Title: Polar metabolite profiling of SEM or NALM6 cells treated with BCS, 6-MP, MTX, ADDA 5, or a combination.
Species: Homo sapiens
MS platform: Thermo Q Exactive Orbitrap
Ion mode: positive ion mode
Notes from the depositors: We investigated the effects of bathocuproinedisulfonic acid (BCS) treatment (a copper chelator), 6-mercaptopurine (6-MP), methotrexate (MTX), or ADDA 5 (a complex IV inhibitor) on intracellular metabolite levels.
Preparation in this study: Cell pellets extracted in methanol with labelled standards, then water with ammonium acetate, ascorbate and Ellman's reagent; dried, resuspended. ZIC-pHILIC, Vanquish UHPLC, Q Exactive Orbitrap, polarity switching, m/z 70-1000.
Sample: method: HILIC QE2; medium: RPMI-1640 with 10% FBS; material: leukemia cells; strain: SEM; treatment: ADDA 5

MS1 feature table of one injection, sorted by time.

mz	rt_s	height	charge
369.054	574	2.3e5	-
227.103	574	1.9e5	-
241.082	576	1.5e6	-
338.119	576	8.8e5	-
547.152	576	8.4e5	1
355.068	576	6.7e5	-
509.161	576	2.7e5	-
314.134	576	1.8e5	-
136.064	577	1.0e6	-
130.045	577	9.6e5	-
198.051	577	9.0e5	-
76.039	577	8.9e5	-
150.076	577	2.9e5	-
163.133	577	1.6e5	-
131.034	579	1.1e6	-
85.028	579	8.1e5	-
96.044	579	7.4e5	-
488.150	579	2.8e5	-
89.055	579	2.5e5	-
153.071	579	2.5e5	-
80.049	579	2.5e5	-
244.190	579	1.9e5	-
184.060	580	1.6e6	-
98.984	580	1.2e6	-
76.039	580	8.2e5	-
130.046	580	6.1e5	-
317.083	580	3.8e5	-
146.165	580	2.6e5	-
107.065	580	2.6e5	-
130.059	580	1.6e5	-
216.063	582	9.5e5	-
516.153	582	2.4e5	-
166.026	583	4.0e5	-
604.060	583	2.9e5	-
584.145	583	2.1e5	-
538.135	583	1.7e5	-
98.984	585	1.7e6	-
389.120	585	7.5e5	-
110.057	585	7.0e5	-
71.073	585	5.9e5	-
237.108	585	5.1e5	-
80.973	585	4.9e5	-
263.054	585	4.2e5	-
179.064	585	3.3e5	-
148.108	585	2.5e5	-
198.096	585	2.4e5	-
787.123	585	2.4e5	-
97.028	585	2.0e5	-
86.096	586	1.0e6	-
88.076	586	8.7e5	-
427.106	586	4.9e5	-
222.029	586	3.1e5	-
550.206	586	2.7e5	-
172.141	586	1.8e5	-
306.264	588	2.4e5	-
361.124	588	1.6e5	-
220.082	589	1.3e6	-
114.091	589	1.2e6	-
242.126	589	3.3e5	-
264.047	589	3.2e5	-
395.161	589	2.4e5	-
130.159	589	1.7e5	-
184.006	590	6.4e5	-
150.027	590	2.2e5	-
193.054	590	2.0e5	-
191.164	590	1.9e5	-
115.039	590	1.8e5	-
710.116	592	6.3e5	-
330.065	592	5.4e5	-
660.146	592	4.4e5	-
298.096	592	4.2e5	-
126.003	592	1.8e5	-
88.039	593	1.0e6	-
311.051	593	8.7e5	-
691.137	593	6.8e5	1
136.060	593	6.7e5	-
116.034	593	5.9e5	-
92.046	593	3.7e5	-
267.061	593	2.6e5	-
139.055	595	1.0e6	-
428.093	595	3.2e5	-
560.078	595	2.9e5	-
90.055	595	2.4e5	-
362.082	595	1.5e5	-
376.098	596	8.3e5	-
218.114	596	1.7e5	-
983.142	596	1.5e5	-
154.050	598	4.7e5	-
310.113	598	4.3e5	-
376.026	598	3.8e5	-
273.000	598	3.5e5	-
164.067	598	2.0e5	-
355.011	598	1.8e5	-
126.266	598	1.7e5	-
136.039	598	1.5e5	-
199.144	598	1.5e5	-
197.092	599	1.4e6	-
527.052	599	1.3e6	1
306.075	599	1.3e6	1
413.064	599	1.0e6	1
